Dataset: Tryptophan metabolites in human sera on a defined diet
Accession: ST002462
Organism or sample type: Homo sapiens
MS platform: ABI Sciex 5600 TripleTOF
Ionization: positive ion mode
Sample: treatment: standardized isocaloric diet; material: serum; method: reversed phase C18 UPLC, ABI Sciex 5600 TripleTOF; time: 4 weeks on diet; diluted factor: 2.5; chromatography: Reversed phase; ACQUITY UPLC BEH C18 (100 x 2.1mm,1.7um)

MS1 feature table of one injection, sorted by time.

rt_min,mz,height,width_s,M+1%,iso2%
10.81,319.186,2.2e3,11,-,-
10.81,314.177,1.6e3,11,-,-
10.81,107.094,1.2e3,14,-,-
10.81,227.083,1.1e3,9,-,-
10.81,135.093,1.0e3,14,-,-
10.81,153.104,9.1e2,11,-,-
10.81,143.120,7.8e2,11,-,-
10.89,223.120,3.9e3,7,-,-
10.89,315.170,2.6e3,9,-,-
10.89,341.233,2.2e3,16,21,-
10.89,324.216,7.3e2,23,-,-
10.96,246.179,3.0e3,16,15,-
10.96,290.302,1.2e3,14,-,-
11.04,257.203,1.8e4,11,-,-
11.04,297.201,1.8e4,11,-,-
11.04,228.220,9.1e2,11,-,-
11.12,296.292,9.1e2,14,-,-
11.16,283.183,1.1e3,18,-,-
11.19,297.201,7.5e3,9,22,-
11.19,257.203,7.0e3,9,-,-
11.23,242.311,8.6e2,12,-,-
11.27,96.969,1.4e3,34,-,-
11.27,235.158,1.2e3,14,-,-
11.35,397.231,2.0e3,9,21,-
11.35,278.205,1.9e3,14,-,-
11.35,430.347,8.9e2,7,-,-
11.39,354.303,9.9e2,11,-,-
11.42,353.319,2.0e3,16,-,-
11.50,485.294,1.1e3,16,-,-
11.50,445.295,7.1e2,14,-,-
11.58,336.290,5.3e3,14,20,-
11.58,356.321,3.4e3,9,-,-
11.58,369.269,3.4e3,16,-,-
11.58,296.292,3.0e3,18,-,-
11.58,240.222,2.1e3,9,-,-
11.58,280.220,1.8e3,18,-,-
11.58,68.016,1.2e3,97,-,-
11.58,401.265,7.9e2,14,-,-
11.62,375.306,5.7e3,12,29,-
11.62,158.168,2.0e3,9,9,-
11.62,441.263,1.7e3,16,28,-
11.62,441.300,1.2e3,9,-,-
11.62,458.256,1.1e3,12,-,-
11.62,205.108,9.3e2,9,-,-
11.62,332.259,9.2e2,9,-,-
11.65,310.273,1.2e3,16,-,-
11.69,228.220,7.8e3,14,15,-
11.69,250.205,7.3e3,14,18,-
11.69,211.191,1.2e3,11,26,-
11.69,193.178,1.1e3,14,-,-
11.69,268.218,9.3e2,14,-,-
11.73,355.251,1.3e4,7,21,-
11.73,229.168,7.4e3,9,14,-
11.73,315.253,4.8e3,7,23,-
11.73,251.153,1.4e3,9,-,-
11.77,252.223,1.7e3,9,-,-
11.77,383.249,1.5e3,30,19,-
11.77,257.204,9.0e2,11,-,-
11.77,369.231,7.7e2,9,-,-
11.77,270.237,7.7e2,9,-,-
11.77,235.195,7.4e2,14,-,-
11.81,336.290,5.2e3,7,-,-
11.81,296.292,2.8e3,7,25,-
11.81,292.221,2.2e3,9,-,-
11.81,194.135,9.0e2,9,-,-
11.85,145.136,2.5e3,11,-,-
11.85,257.099,2.1e3,7,-,-
11.85,285.098,8.8e2,7,-,-
11.88,311.218,5.2e4,9,21,-
11.88,271.221,3.3e4,7,20,-
11.88,289.234,1.8e4,9,-,-
11.88,479.250,6.2e3,12,-,-
11.88,185.136,1.1e3,9,-,-
11.92,343.252,8.4e2,21,-,-
11.96,211.155,3.1e3,11,-,-
11.96,251.152,2.5e3,7,-,-
11.96,262.207,1.0e3,9,-,-
12.04,455.280,6.1e3,9,22,-
12.04,336.290,4.9e3,11,21,-
12.04,352.287,3.8e3,46,-,-
12.04,415.282,2.7e3,9,30,-
12.04,296.292,2.1e3,11,-,-
12.04,269.252,1.8e3,14,-,-
12.04,358.338,7.3e2,14,-,-
12.08,227.189,7.7e2,18,-,-
12.11,271.220,2.4e3,14,-,-
12.11,311.219,2.1e3,14,-,-
12.11,325.199,7.1e2,11,-,-
12.15,411.248,5.3e3,9,-,-
12.15,257.203,2.7e3,11,-,-
12.15,221.177,1.2e3,11,-,-
12.15,441.301,1.1e3,14,-,-
12.15,353.289,9.3e2,28,34,-
12.15,275.216,8.1e2,9,-,-
12.19,370.339,8.2e3,9,-,-
12.19,276.224,1.6e3,12,-,-
12.19,281.254,1.2e3,12,-,-
12.19,394.343,1.1e3,18,-,-
12.23,483.316,5.2e3,16,-,-
12.23,443.317,5.2e3,12,-,-
12.23,425.304,2.6e3,7,-,-
12.23,149.037,1.9e3,9,-,-
12.23,245.105,1.9e3,7,-,-
12.23,462.334,8.1e2,23,-,-
12.23,177.072,7.9e2,7,-,-
12.27,389.323,1.2e4,9,25,-
12.27,403.314,1.4e3,11,-,-
12.27,368.342,1.1e3,16,-,-
12.31,447.346,8.8e2,18,-,-
12.34,254.240,4.6e3,14,-,-
12.34,397.266,3.3e3,14,23,-
12.34,357.269,1.8e3,9,-,-
12.42,229.168,2.4e4,11,-,-
12.42,334.274,8.2e3,9,21,-
12.42,373.318,7.4e3,16,-,-
12.42,355.304,5.6e3,11,-,-
12.42,294.277,4.2e3,16,-,-
12.42,251.153,3.1e3,14,-,-
12.42,312.289,2.7e3,30,-,-
12.42,426.270,1.8e3,14,-,-
12.42,253.169,9.7e2,11,-,-
12.42,368.284,7.5e2,44,-,-
12.50,276.224,4.9e3,14,-,-
12.50,242.238,3.6e3,9,18,-
12.50,264.223,3.3e3,7,-,-
12.54,469.298,3.5e3,18,26,-
12.54,236.227,1.9e3,12,-,-
12.54,219.198,9.6e2,12,23,-
12.54,457.332,8.0e2,18,-,-
12.57,325.236,5.3e4,7,16,-
12.57,285.238,3.6e4,12,17,-
12.57,338.306,4.6e3,14,26,-
12.57,429.300,3.6e3,14,23,-
12.57,316.321,2.2e3,12,-,-
12.57,298.307,1.3e3,14,-,-
12.65,329.043,1.9e3,9,-,-
12.65,403.340,1.4e3,11,-,-
12.65,447.315,9.2e2,16,-,-
12.69,257.203,2.5e3,11,-,-
12.69,398.373,1.6e3,9,-,-
12.69,249.213,1.2e3,16,-,-
12.69,184.092,1.1e3,28,-,-
12.69,122.107,1.1e3,23,-,-
12.69,289.211,9.3e2,16,-,-
12.73,251.155,1.6e4,7,-,-
12.73,342.319,7.8e3,34,47,-
12.73,328.286,1.8e3,11,-,-
12.73,60.048,1.6e3,48,-,-
12.73,418.302,1.0e3,9,-,-
12.77,483.315,3.7e3,11,28,-
12.77,378.286,3.4e3,9,28,17
12.77,229.168,2.5e3,9,-,-
12.77,311.216,1.0e3,18,26,-
12.80,443.317,4.1e3,9,28,-
12.80,411.284,2.1e3,11,-,-
12.80,371.286,1.7e3,9,24,-
12.80,252.259,8.7e2,18,-,-
12.84,383.285,3.3e4,7,-,-
12.88,463.288,3.3e4,7,-,-
12.88,338.305,4.9e3,9,-,-
12.88,339.254,3.3e3,9,-,-
12.88,461.363,2.5e3,12,27,-
12.88,344.284,9.8e2,28,-,-
12.88,280.295,9.7e2,18,-,-
12.88,418.335,9.2e2,12,-,-
12.88,395.346,8.5e2,12,-,-
12.92,356.394,2.3e3,7,-,-
12.92,271.272,1.8e3,9,-,-
12.92,401.348,1.1e3,9,-,-
12.96,395.372,1.7e3,9,-,-
12.96,373.302,1.1e3,11,-,-
13.00,292.259,1.8e3,25,29,-
13.00,375.334,1.5e3,11,-,-
13.00,290.241,1.4e3,16,-,-
13.00,239.188,8.2e2,11,-,-
13.03,400.389,1.5e4,7,-,-
13.03,54.012,1.5e4,23,-,-
13.03,498.335,9.4e3,7,-,-
13.03,339.253,8.8e3,9,21,-
13.03,256.255,8.6e3,9,17,-
13.03,299.256,7.1e3,9,-,-
13.03,338.305,5.3e3,11,-,-
13.03,278.241,5.2e3,9,-,-
13.03,431.315,5.0e3,14,-,-
13.03,298.308,4.2e3,21,-,-
13.03,267.187,3.2e3,7,-,-
13.03,316.320,3.1e3,14,-,-
13.03,317.269,3.0e3,11,-,-
13.03,171.118,1.4e3,9,-,-
13.03,227.189,1.1e3,9,-,-
13.03,295.224,9.2e2,7,-,-
13.03,239.226,7.8e2,9,-,-
13.07,415.261,3.2e4,9,27,-
13.07,437.245,2.3e4,9,-,-
13.07,497.332,1.2e4,9,-,-
13.07,457.334,8.9e3,9,33,-
13.07,475.347,2.2e3,14,-,-
13.07,492.375,1.3e3,11,32,-
13.07,268.257,1.2e3,14,25,-
13.11,336.290,8.7e3,14,23,-
13.11,314.305,4.5e3,11,20,-
13.11,296.292,3.9e3,16,28,-
13.11,195.122,3.6e3,9,15,-
13.11,425.303,3.3e3,12,23,-
13.11,167.087,2.7e3,9,-,-
13.11,385.304,1.9e3,12,-,-
13.11,414.318,9.0e2,48,28,-
13.11,469.345,8.6e2,16,21,-
13.15,426.408,2.3e4,9,-,-
13.15,186.204,1.9e3,7,-,-
13.15,415.368,1.5e3,9,-,-
13.15,254.275,1.0e3,28,19,-
13.19,370.398,5.0e3,138,-,-
13.19,326.416,4.8e3,7,-,-
13.19,279.282,1.7e3,18,-,-
13.19,353.234,1.1e3,16,-,-
13.19,319.280,1.1e3,21,-,-
13.19,491.357,9.9e2,11,-,-
13.19,381.279,8.9e2,18,34,-
13.19,447.329,7.9e2,18,38,-
13.23,437.248,2.3e3,9,-,-
13.26,380.300,3.4e4,9,-,-
13.26,431.374,1.1e3,7,-,-
13.26,409.390,9.7e2,9,-,-
13.26,438.351,8.9e2,9,-,-
13.26,397.302,8.6e2,14,-,-
13.30,467.317,2.8e4,7,-,-
13.30,427.320,1.3e4,7,-,-
13.30,446.337,8.1e3,9,-,-
13.30,489.364,2.6e3,14,-,-
13.30,472.356,1.5e3,7,-,-
13.30,171.118,8.9e2,7,-,-
13.34,468.363,1.0e5,9,34,-
13.34,257.203,1.6e4,7,-,-
13.34,278.279,7.6e3,21,-,-
13.34,318.276,5.4e3,21,-,-
13.34,279.188,3.2e3,7,17,-
13.34,371.361,1.1e3,74,32,-
13.34,261.250,9.8e2,21,-,-
13.38,475.381,4.0e3,9,-,-
13.38,430.437,3.4e3,7,39,-
13.38,498.370,1.2e3,14,55,-
13.38,453.395,1.1e3,9,-,-
13.38,470.425,8.5e2,9,-,-
13.38,384.370,7.3e2,64,-,-
13.42,353.271,3.9e3,11,-,-
13.42,313.273,2.7e3,11,-,-
13.42,253.208,1.5e3,14,-,-
13.42,398.261,1.3e3,16,31,-
13.42,473.876,9.3e2,11,61,-
13.42,476.856,7.7e2,16,77,-
13.42,412.827,7.4e2,85,-,-
13.46,316.261,5.0e3,9,27,-
13.46,429.426,3.7e3,9,-,-
13.46,432.323,2.4e3,9,44,-
13.46,454.338,2.3e3,11,47,-
13.46,270.273,2.3e3,9,-,-
13.46,451.860,1.0e3,11,80,-
13.46,429.843,9.7e2,11,45,-
13.46,443.345,9.2e2,9,42,-
13.46,421.329,7.8e2,14,-,-
13.49,294.276,6.9e3,11,23,-
13.49,410.306,2.6e3,9,51,-
13.49,334.273,2.6e3,18,26,-
13.49,388.291,2.0e3,12,37,-
13.49,357.344,1.8e3,37,32,-
13.49,312.288,7.9e2,14,-,-
13.49,407.827,7.5e2,9,42,-
13.53,485.369,2.8e4,7,-,-
13.53,487.374,2.7e3,9,12,-
13.53,375.334,2.0e3,16,-,-
13.53,270.309,1.1e3,14,-,-
13.53,373.317,1.0e3,16,-,-
13.53,413.186,7.1e2,7,-,-
13.57,280.294,4.5e4,9,20,-
13.57,320.293,2.1e4,23,24,4
13.57,263.266,5.9e3,18,20,5
13.57,245.253,2.1e3,9,20,-
13.57,229.168,1.1e3,9,-,-
13.57,67.033,8.3e2,21,-,-
13.61,494.383,3.9e4,9,31,-
13.61,411.319,1.4e3,7,25,-
13.61,364.324,9.8e2,18,-,-
13.61,200.185,7.3e2,23,-,-
13.65,336.289,5.4e3,18,26,-
13.65,413.316,3.1e3,57,-,-
13.65,483.863,2.2e3,9,-,-
13.65,479.353,1.4e3,14,-,-
13.65,228.220,1.2e3,11,17,-
13.65,494.888,8.2e2,9,-,-
13.69,480.884,1.7e3,9,82,-
13.69,453.336,1.6e3,9,-,-
13.69,472.370,1.3e3,11,58,-
13.69,214.203,9.6e2,9,-,-
13.72,482.380,7.5e4,7,-,-
13.72,296.292,2.5e4,25,-,-
13.72,318.276,1.6e4,9,22,-
13.72,461.347,4.0e3,11,49,-
13.72,439.331,3.2e3,11,44,-
13.72,458.868,1.6e3,9,57,-
13.72,450.352,1.4e3,9,47,-
13.72,428.338,1.1e3,9,43,-
13.72,436.852,1.1e3,7,55,-
13.76,257.254,1.4e3,7,-,-
13.80,478.350,1.8e4,9,20,-
13.84,279.680,1.4e3,7,-,-
13.84,415.369,9.2e2,12,-,-
13.88,417.314,1.6e3,14,37,-
13.88,395.299,1.4e3,9,42,-
13.88,489.398,1.3e3,9,-,-
13.88,373.283,9.2e2,9,-,-
13.88,282.309,8.3e2,11,-,-
13.88,324.251,7.7e2,16,-,-
13.92,278.279,1.1e3,25,-,-
13.92,371.402,7.2e2,145,18,-
13.92,471.350,7.1e2,11,-,-
13.95,497.401,6.4e4,7,24,-
13.95,295.260,1.4e3,9,-,-
13.95,277.246,1.4e3,9,-,-
13.95,454.346,1.2e3,9,-,-
13.99,369.395,1.6e4,138,-,-
13.99,297.295,5.9e3,25,-,-
13.99,279.263,2.7e3,25,16,-
13.99,479.379,1.7e3,14,48,-
13.99,487.893,1.7e3,11,74,-
14.03,468.356,4.4e3,14,47,-
14.03,490.371,4.4e3,14,55,-
14.03,465.877,1.8e3,11,58,-
14.03,457.361,1.6e3,11,45,-
14.03,235.194,1.5e3,14,-,-
14.07,446.340,2.4e3,9,51,-
14.07,427.319,2.1e3,14,-,-
14.11,435.348,1.0e3,12,39,-
14.11,443.861,1.0e3,14,69,-
14.11,270.236,1.0e3,11,-,-
14.15,496.398,3.9e5,9,-,-
14.15,497.401,3.3e5,9,28,4
14.15,494.827,8.5e3,7,-,-
14.15,454.348,5.5e3,7,24,-
14.15,478.386,5.1e3,9,-,-
14.18,267.677,2.0e3,14,38,-
14.22,424.323,1.4e3,16,53,-
14.22,480.364,1.4e3,9,-,-
14.22,365.179,1.4e3,11,-,-
14.26,281.280,2.7e3,16,21,-
14.26,299.311,2.2e3,11,-,-
14.26,350.271,1.6e3,11,-,-
14.26,402.308,1.4e3,11,-,-
14.26,445.368,1.1e3,16,-,-
14.26,401.335,1.1e3,14,25,-
14.30,320.292,1.0e4,11,28,-
14.30,334.288,8.7e2,21,-,-
14.34,335.164,1.1e4,9,21,-
14.34,149.037,2.1e3,9,-,-
14.34,205.108,2.0e3,9,-,-
14.34,91.061,8.6e2,9,-,-
14.38,497.881,1.5e3,14,11,-
14.38,494.902,1.2e3,16,57,-
14.38,486.388,1.1e3,16,65,-
14.38,219.197,8.0e2,14,-,-
14.41,280.687,2.6e3,9,31,-
14.41,284.326,8.0e2,14,29,-
14.45,482.417,3.1e4,9,-,-
14.45,480.399,2.8e4,9,26,-
14.45,298.307,1.3e4,14,23,4
14.45,438.350,3.1e3,7,39,-
14.45,339.339,1.5e3,12,-,-
14.45,172.150,8.3e2,25,-,-
14.49,475.364,2.3e3,14,50,-
14.49,472.885,8.8e2,16,79,-
14.53,320.293,1.4e4,11,23,-
14.53,280.295,1.1e4,14,28,1
14.53,308.330,5.6e3,16,25,-
14.53,348.327,2.5e3,11,33,6
14.53,445.348,2.3e3,9,-,-
14.53,263.266,2.3e3,11,18,-
14.53,301.175,2.2e3,11,20,-
14.53,463.288,2.1e3,9,-,-
14.57,453.348,1.8e3,14,43,-
14.61,364.324,1.4e3,14,-,-
14.61,449.342,1.1e3,23,28,-
14.61,489.341,8.9e2,16,29,-
14.64,425.338,1.2e3,25,-,-
14.64,465.337,1.0e3,21,43,-
14.64,228.220,7.9e2,11,-,-
14.68,431.331,1.0e3,18,46,-
14.68,468.364,9.1e2,9,29,-
14.72,212.187,5.5e3,18,-,-
14.72,195.158,2.3e3,18,-,-
14.72,464.368,1.3e3,16,-,-
14.72,350.270,1.1e3,11,-,-
14.76,222.169,1.8e3,9,-,-
14.76,200.185,1.7e3,9,-,-
14.76,256.254,1.2e3,5,-,-
14.76,407.327,8.2e2,18,41,-
14.84,324.326,4.4e3,9,30,-
14.84,413.316,4.3e3,32,29,-
14.84,457.335,3.0e3,7,-,-
14.84,346.311,2.7e3,9,24,-
14.84,226.204,1.5e3,11,-,-
